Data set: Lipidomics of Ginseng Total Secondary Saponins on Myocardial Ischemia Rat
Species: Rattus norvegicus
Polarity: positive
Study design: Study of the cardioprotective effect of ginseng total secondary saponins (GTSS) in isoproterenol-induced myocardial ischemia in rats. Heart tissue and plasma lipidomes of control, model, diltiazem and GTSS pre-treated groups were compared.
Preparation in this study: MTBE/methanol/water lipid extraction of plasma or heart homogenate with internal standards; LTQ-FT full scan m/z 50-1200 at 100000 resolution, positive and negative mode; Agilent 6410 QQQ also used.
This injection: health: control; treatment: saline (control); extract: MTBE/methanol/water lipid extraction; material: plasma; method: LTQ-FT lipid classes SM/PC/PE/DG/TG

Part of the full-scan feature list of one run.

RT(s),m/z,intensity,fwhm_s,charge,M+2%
482,496.362,1.4e4,10,-,-
482,497.324,1.3e4,8,-,-
482,496.316,1.3e4,18,-,-
483,496.356,1.9e4,13,1,-
483,496.371,1.2e4,11,-,-
483,496.312,1.2e4,14,-,-
483,496.301,1.0e4,11,-,-
483,496.426,1.0e4,12,-,-
483,496.391,9.5e3,10,-,-
483,496.381,8.3e3,13,-,-
483,496.388,7.7e3,13,-,-
483,496.401,7.5e3,7,-,-
485,496.340,2.9e6,9,1,2
485,991.672,7.5e5,7,1,15
485,497.331,2.1e4,10,-,-
485,1041.689,1.6e4,5,-,-
487,1017.689,1.7e4,9,-,-
487,519.325,1.3e4,13,-,-
490,546.356,4.8e4,14,1,-
490,454.293,2.0e4,5,-,-
493,570.356,1.5e4,4,-,-
493,426.358,9.8e3,7,-,-
493,524.361,9.2e3,5,-,-
498,522.355,1.1e6,10,1,-
498,523.345,6.9e3,10,-,-
500,1043.705,3.9e4,9,1,-
500,545.341,1.3e4,13,-,-
500,522.335,8.0e3,9,-,-
500,522.374,7.0e3,11,-,-
503,544.337,3.9e4,13,-,-
503,524.362,2.9e4,9,-,-
506,482.361,5.6e4,8,1,-
509,403.233,3.4e4,8,1,-
509,425.215,1.8e4,9,-,-
509,480.345,1.5e4,7,-,-
509,572.371,1.0e4,6,-,-
510,827.440,1.1e4,9,-,-
514,701.493,3.3e4,27,-,-
516,510.355,1.6e5,7,1,3
516,532.338,1.1e4,7,1,-
517,548.371,5.0e4,9,1,-
522,508.376,5.6e4,7,1,-
528,814.578,2.1e4,26,1,-
528,702.497,1.4e4,22,1,-
532,679.511,2.3e4,42,1,-
532,792.596,1.5e4,9,1,-
532,536.371,1.4e4,7,1,-
536,524.357,1.8e4,12,1,-
542,547.357,1.4e4,17,-,-
542,525.360,7.0e3,6,-,-
546,524.371,3.3e6,11,1,3
548,1047.736,5.8e5,6,1,22
548,524.392,1.9e4,12,-,-
548,524.343,1.9e4,6,-,-
548,524.405,1.4e4,8,-,-
548,524.320,1.2e4,9,-,-
548,524.408,1.0e4,7,-,-
549,524.357,5.9e4,9,1,-
549,524.282,8.8e3,6,-,-
550,524.428,8.2e3,11,-,-
553,1005.688,1.3e4,6,-,-
556,546.353,8.2e4,8,1,-
556,482.324,3.3e4,6,1,-
559,572.369,9.4e3,6,-,-
560,550.387,9.8e4,7,1,-
569,510.392,1.6e4,8,1,-
576,560.369,1.5e4,11,1,-
577,538.387,4.9e4,14,1,-
584,560.369,1.1e4,8,-,-
584,717.466,1.1e4,14,1,-
589,814.577,1.1e5,11,1,9
589,546.353,4.0e4,6,1,-
589,574.384,1.6e4,7,-,-
589,518.322,1.1e4,8,-,-
590,701.493,1.3e5,16,1,9
590,927.662,1.9e4,11,1,-
590,830.552,1.1e4,6,-,-
602,654.332,2.8e4,5,1,-
602,439.133,2.2e4,6,-,-
602,705.342,1.7e4,6,1,-
602,441.132,8.3e3,3,-,-
603,552.402,3.1e4,8,1,-
612,578.418,5.7e4,6,1,-
612,600.399,1.4e4,5,-,-
613,524.371,3.5e4,9,1,-
614,814.577,9.3e4,6,1,11
614,496.340,1.3e4,6,-,-
614,927.661,1.3e4,5,1,-
614,546.353,1.1e4,5,-,-
614,717.467,7.1e3,6,-,-
621,538.423,4.0e4,9,1,-
621,604.434,1.1e4,6,-,-
621,749.447,1.0e4,6,-,-
623,560.405,1.8e4,6,-,-
623,793.599,8.0e3,23,-,-
624,927.662,2.6e4,5,1,-
624,546.353,1.2e4,5,-,-
624,717.467,1.2e4,7,-,-
625,701.493,1.9e5,9,1,7
625,814.577,1.4e5,7,1,9
625,588.410,1.7e4,8,1,-
625,564.439,1.5e4,4,-,-
626,830.551,7.0e3,6,-,-
632,792.595,1.8e4,30,-,-
632,733.453,1.3e4,5,-,-
635,738.387,8.6e3,7,1,-
636,717.458,6.9e4,5,1,9
638,619.481,2.5e4,6,1,-
649,580.434,1.8e4,6,1,-
649,948.719,8.8e3,5,-,-
651,904.693,1.3e4,6,1,-
653,860.667,1.4e4,6,1,-
654,447.344,2.4e4,13,1,-
654,816.640,1.6e4,8,1,-
657,772.614,1.6e4,6,-,-
658,606.449,3.2e4,5,1,-
658,442.389,1.4e4,10,1,-
659,701.493,5.2e4,9,1,-
659,814.578,2.7e4,8,1,-
659,792.596,2.6e4,6,1,-
659,524.371,2.4e4,6,1,-
659,632.465,2.2e4,5,-,-
659,560.431,1.8e4,4,-,-
659,728.588,1.6e4,6,-,-
659,496.340,9.0e3,4,-,-
659,809.622,7.1e3,4,-,-
659,403.233,7.0e3,28,-,-
660,594.449,1.4e4,7,-,-
661,684.562,1.5e4,8,-,-
662,566.455,1.8e4,6,-,-
663,819.516,1.5e4,8,1,-
664,803.543,2.3e5,7,1,13
664,429.240,4.5e4,7,1,-
664,798.588,4.1e4,8,1,17
664,640.536,1.5e4,6,-,-
665,413.266,8.8e4,8,1,-
665,454.293,3.9e4,7,1,-
665,675.676,2.3e4,5,1,-
666,544.436,1.0e4,4,-,-
666,596.510,9.3e3,4,-,-
667,640.442,1.7e4,5,-,-
668,552.484,7.4e3,6,-,-
672,425.215,1.1e4,38,-,-
678,835.522,1.0e4,5,-,-
680,598.431,4.6e4,6,1,-
683,541.355,1.9e4,5,1,-
683,473.318,1.6e4,4,-,-
684,608.465,4.0e4,7,1,-
687,634.480,1.2e4,8,-,-
690,719.569,6.3e3,5,-,-
695,801.552,5.4e4,5,1,-
701,717.554,2.2e4,7,-,-
702,828.554,1.1e5,4,1,-
702,622.481,1.1e4,4,-,-
702,802.594,9.3e3,4,-,-
702,798.564,9.3e3,7,-,-
703,675.543,4.3e5,6,1,7
703,856.512,5.6e4,6,1,-
703,809.623,9.1e3,4,-,-
704,878.569,4.2e4,6,-,-
705,701.493,8.2e4,6,1,-
705,814.577,6.6e4,5,1,-
705,754.538,2.4e4,7,-,-
706,775.575,2.3e5,5,1,-
706,832.512,1.2e5,5,1,-
706,626.463,2.1e4,6,-,-
707,701.558,2.3e6,5,1,8
707,778.538,1.1e5,5,1,-
707,723.541,7.1e4,5,1,-
708,780.554,2.0e5,6,1,9
710,804.554,1.9e5,12,1,10
710,806.571,2.9e4,6,-,-
711,854.569,4.1e5,5,1,15
714,754.538,1.1e5,5,1,-
714,777.590,2.0e4,6,-,-
715,727.575,2.1e4,5,-,-
717,730.538,2.1e5,5,1,-
717,689.559,6.4e4,6,1,-
717,679.511,5.5e4,22,1,-
717,792.596,3.7e4,21,-,-
718,830.569,1.7e6,5,1,14
718,792.554,6.6e4,5,1,-
718,856.585,4.7e4,6,-,-
718,415.284,4.6e4,6,-,-
718,853.556,3.6e4,4,-,-
720,780.553,3.5e5,6,1,11
721,793.600,1.8e4,13,-,-
722,756.554,5.7e5,6,1,11
722,828.552,3.6e4,5,-,-
722,803.606,3.0e4,5,-,-
722,806.490,1.1e4,4,-,-
723,876.560,2.5e5,5,1,-
723,859.534,4.0e4,5,-,-
723,807.605,1.2e4,4,-,-
725,782.569,1.3e6,4,1,12
725,852.559,8.2e4,6,-,-
726,768.554,1.8e5,4,1,-
726,902.576,6.1e4,5,-,-
726,784.512,2.4e4,4,-,-
727,814.578,1.1e4,6,-,-
728,744.553,9.9e4,6,1,-
729,806.569,2.9e6,6,1,12
729,403.284,8.2e4,5,-,-
729,807.617,1.6e4,10,-,-
731,703.574,2.0e6,7,1,8
732,806.506,1.2e4,10,-,-
733,832.585,3.3e5,5,1,13
733,706.537,5.4e4,4,-,-
734,729.591,1.0e5,5,-,-
735,732.554,1.1e5,5,1,-
736,782.568,4.5e6,5,1,10
739,808.585,5.3e5,13,1,15
740,758.568,4.2e6,5,1,11
743,904.591,2.8e5,7,1,-
744,784.584,1.1e6,6,1,10
745,679.512,2.5e4,12,-,-
746,812.543,4.3e4,4,-,-
747,796.585,2.2e5,5,1,-
747,766.574,1.3e5,5,-,-
749,768.590,3.0e5,5,1,15
750,834.600,3.0e6,5,1,13
750,417.300,8.2e4,4,2,-
750,856.582,3.9e4,5,-,-
750,792.592,2.7e4,11,-,-
751,772.585,2.2e5,5,1,-
752,794.606,1.9e5,5,1,13
752,906.606,5.1e4,6,-,-
752,744.589,5.6e4,5,-,-
753,724.527,7.0e4,4,-,-
753,682.540,5.8e4,5,-,-
754,734.569,1.4e6,5,1,11
754,731.606,3.0e5,5,1,-
754,750.542,3.1e4,5,-,-
755,836.617,2.7e5,5,1,-
755,798.599,2.4e4,4,-,-
756,760.585,1.2e6,7,1,12
758,810.599,5.2e6,5,1,14
758,405.300,1.4e5,5,2,-
758,832.582,4.7e4,4,-,-
758,760.557,2.4e4,5,-,-
761,786.599,4.8e6,5,1,11
763,808.583,3.9e4,6,-,-
764,836.616,2.3e5,5,-,-
765,812.616,1.0e6,8,1,15
765,748.584,4.2e4,5,-,-
765,634.540,3.7e4,6,-,-
767,720.590,1.1e5,5,1,-
768,824.616,9.4e4,6,1,-
768,774.600,6.4e4,7,1,-
768,794.605,4.2e4,5,-,-
769,746.605,2.2e5,5,1,-
769,834.599,4.5e4,8,1,-
769,684.556,3.2e4,4,-,-
770,838.632,3.4e5,5,1,13
770,800.616,2.0e5,5,1,-
770,796.621,1.5e5,5,1,-
770,758.569,4.0e4,13,1,-
770,813.588,1.7e4,5,-,-
771,778.574,3.4e4,5,-,-
772,772.621,3.6e4,5,-,-
773,752.558,1.7e5,5,1,-
774,762.600,9.4e5,5,1,11
774,784.582,4.1e4,5,-,-
776,759.637,1.3e5,5,1,-
777,788.616,1.4e6,6,1,11
777,864.647,2.7e4,8,-,-
780,811.668,1.1e6,6,1,13
780,814.632,2.4e5,7,1,15
780,785.653,2.4e5,7,1,13
780,405.834,2.6e4,5,-,-
781,833.650,3.6e4,6,-,-
781,610.540,3.0e4,4,-,-
781,782.569,2.8e4,9,-,-
781,840.648,4.1e4,6,-,-
781,812.601,1.6e4,5,-,-
781,848.653,1.5e4,6,-,-
782,636.556,1.1e5,6,1,-
783,776.616,4.3e4,6,-,-
783,808.585,1.2e4,5,-,-
785,802.631,3.2e4,5,-,-
786,638.571,5.8e4,5,-,-
786,780.590,4.6e4,5,1,-
786,831.694,2.7e4,5,-,-
786,783.572,1.0e4,6,-,-
787,773.653,7.6e4,4,1,-
788,701.493,3.1e4,9,-,-
788,824.652,2.6e4,6,-,-
788,774.635,1.8e4,4,-,-
790,680.480,5.0e5,6,1,-
790,663.453,4.8e5,5,1,10
790,799.668,2.5e5,7,1,13
790,723.510,6.8e4,5,1,-
790,721.506,3.9e4,6,-,-
790,814.577,2.5e4,12,-,-
790,810.624,1.1e4,9,-,-
791,731.491,2.2e5,7,1,-
791,764.574,6.6e4,5,1,-
791,736.543,3.9e4,5,-,-
792,874.564,2.6e4,6,-,-
792,809.622,1.8e4,8,-,-
793,790.632,1.8e5,5,1,-
794,816.647,6.0e4,5,1,-
795,813.607,1.2e4,9,-,-
797,813.683,3.8e6,6,1,12
797,406.842,1.1e5,5,2,-
797,835.666,8.8e4,11,-,-
797,406.847,1.7e4,5,-,-
798,787.669,8.6e5,5,1,13
798,842.664,4.7e4,5,-,-
800,836.670,4.5e4,10,-,-
800,809.651,3.4e4,6,-,-
800,839.701,2.5e4,4,-,-
804,815.702,4.8e4,6,1,-
805,878.700,2.0e4,5,-,-
806,852.684,3.2e4,4,-,-
806,758.570,2.5e4,26,-,-
806,814.576,1.7e4,8,-,-
806,809.622,1.4e4,8,-,-
807,827.700,1.2e5,6,1,12
807,810.637,9.7e3,4,-,-
808,801.683,1.7e6,6,1,12
808,400.842,4.3e4,6,2,-
808,839.641,1.8e4,3,-,-
809,823.666,8.7e4,6,1,-
809,813.618,7.4e3,6,-,-
809,810.624,7.3e3,14,-,-
810,801.629,8.0e3,6,-,-
812,620.561,5.8e4,5,1,-
813,830.707,1.7e4,4,-,-
814,701.493,2.7e4,7,-,-
814,814.577,2.5e4,5,-,-
814,894.695,2.3e4,5,1,-
815,681.518,7.9e3,6,-,-
816,870.695,2.5e4,8,-,-
817,841.716,8.0e4,5,1,-
817,853.656,2.5e4,7,-,-
818,647.459,4.1e4,5,1,-
819,815.698,4.1e6,6,1,12
819,837.682,1.4e5,8,1,16
819,407.850,1.1e5,6,2,-
819,407.855,2.1e4,5,-,-
819,834.602,1.1e4,19,-,-
819,816.800,9.3e3,7,-,-
822,648.629,3.6e4,6,-,-
823,812.697,4.2e4,6,1,-
826,813.685,1.6e4,11,-,-
827,777.418,1.6e4,11,-,-
827,687.570,1.6e4,8,-,-
827,810.626,8.2e3,15,-,-
828,817.719,1.5e4,6,-,-
829,622.577,1.1e5,6,1,-
829,794.602,8.3e3,14,-,-
830,829.715,2.4e5,7,1,12
830,668.655,2.9e4,6,-,-
830,851.697,2.4e4,7,1,-
830,627.532,2.3e4,6,-,-
830,643.506,1.9e4,6,-,-
830,809.622,1.6e4,12,-,-
831,927.662,7.5e3,8,-,-
833,636.629,5.5e4,6,-,-
834,990.755,1.5e4,7,-,-
834,806.569,7.0e3,8,-,-
837,940.739,1.1e5,6,1,21
837,945.694,9.9e3,5,-,-
839,588.410,1.2e4,9,-,-
839,731.491,9.7e3,15,-,-
841,971.710,2.4e4,5,1,-
843,966.755,3.0e5,6,1,22
843,843.731,4.6e4,7,1,-
843,987.684,1.7e4,5,-,-
843,650.644,1.9e5,7,1,11
843,632.634,7.5e4,6,1,-
843,672.626,2.3e4,6,1,-
843,706.612,1.1e4,7,-,-
843,886.750,8.9e3,8,-,-
844,812.655,2.8e4,6,1,-
847,992.770,2.4e5,7,1,26
847,1013.700,1.4e4,6,-,-
848,916.739,7.2e4,13,1,24
850,997.727,1.7e4,7,-,-
851,681.518,1.1e4,26,-,-
852,758.221,2.5e4,7,1,-
852,891.727,7.0e3,10,-,-
853,888.765,2.8e4,7,1,-
853,809.233,1.4e4,7,-,-
853,588.409,1.2e4,13,-,-
854,947.710,3.6e4,7,1,-
855,942.755,4.4e5,7,1,21
855,963.685,3.0e4,7,1,-
855,646.650,1.4e4,5,-,-
855,787.605,6.8e3,11,-,-
856,664.660,3.3e4,7,1,-
857,994.787,6.9e4,6,1,30
857,964.901,5.0e4,7,1,-
859,973.726,2.9e4,6,1,-
860,968.770,5.2e5,7,1,24
860,989.699,2.6e4,7,1,-
860,969.729,1.6e4,8,-,-
861,866.724,3.6e4,9,1,-
861,1019.782,2.1e4,6,-,-
